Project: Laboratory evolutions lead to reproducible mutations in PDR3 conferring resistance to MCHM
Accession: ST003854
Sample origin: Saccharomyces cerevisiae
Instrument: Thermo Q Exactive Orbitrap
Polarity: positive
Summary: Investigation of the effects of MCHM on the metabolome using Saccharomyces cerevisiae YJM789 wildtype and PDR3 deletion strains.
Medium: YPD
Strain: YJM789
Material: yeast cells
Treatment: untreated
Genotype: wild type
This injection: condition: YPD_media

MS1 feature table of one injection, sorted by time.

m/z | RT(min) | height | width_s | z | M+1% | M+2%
97.077 | 1.79 | 5.1e5 | 9 | - | - | -
209.129 | 1.79 | 4.3e5 | 3 | - | - | -
116.084 | 1.79 | 4.3e5 | 5 | - | - | -
281.111 | 1.79 | 3.9e5 | 3 | - | - | -
64.009 | 1.79 | 2.7e5 | 8 | - | - | -
425.214 | 1.79 | 2.5e5 | 10 | - | - | -
397.220 | 1.79 | 1.9e5 | 6 | - | - | -
523.324 | 1.79 | 1.5e5 | 4 | - | - | -
604.307 | 1.80 | 1.5e6 | 3 | - | - | -
233.104 | 1.80 | 1.5e6 | 3 | - | - | -
245.113 | 1.80 | 1.3e6 | 4 | - | - | -
472.277 | 1.80 | 1.2e6 | 4 | - | - | -
170.043 | 1.80 | 6.3e5 | 3 | - | - | -
266.111 | 1.80 | 5.3e5 | 4 | - | - | -
207.999 | 1.80 | 4.3e5 | 4 | - | - | -
125.071 | 1.80 | 4.0e5 | 6 | - | - | -
494.259 | 1.80 | 3.9e5 | 3 | - | - | -
64.024 | 1.80 | 3.3e5 | 6 | - | - | -
297.240 | 1.80 | 1.8e5 | 9 | - | - | -
355.246 | 1.80 | 1.6e5 | 16 | - | - | -
295.152 | 1.80 | 1.3e5 | 17 | - | - | -
85.068 | 1.80 | 1.1e5 | 6 | - | - | -
131.034 | 1.82 | 1.8e6 | 4 | - | - | -
422.201 | 1.82 | 1.8e6 | 3 | - | - | -
298.138 | 1.82 | 1.4e6 | 4 | - | - | -
134.081 | 1.82 | 1.4e6 | 3 | - | - | -
154.073 | 1.82 | 1.3e6 | 4 | - | - | -
582.325 | 1.82 | 9.3e5 | 3 | - | - | -
275.135 | 1.82 | 7.3e5 | 3 | - | - | -
349.033 | 1.82 | 7.1e5 | 3 | - | - | -
227.103 | 1.82 | 5.7e5 | 4 | - | - | -
172.061 | 1.82 | 5.4e5 | 5 | - | - | -
322.107 | 1.82 | 4.3e5 | 3 | - | - | -
57.022 | 1.82 | 4.3e5 | 3 | - | - | -
243.006 | 1.82 | 4.2e5 | 5 | - | - | -
75.032 | 1.82 | 3.6e5 | 5 | - | - | -
131.047 | 1.82 | 3.5e5 | 3 | - | - | -
85.029 | 1.82 | 3.4e5 | 5 | - | - | -
197.090 | 1.82 | 3.3e5 | 4 | - | - | -
743.152 | 1.82 | 2.9e5 | 6 | - | - | -
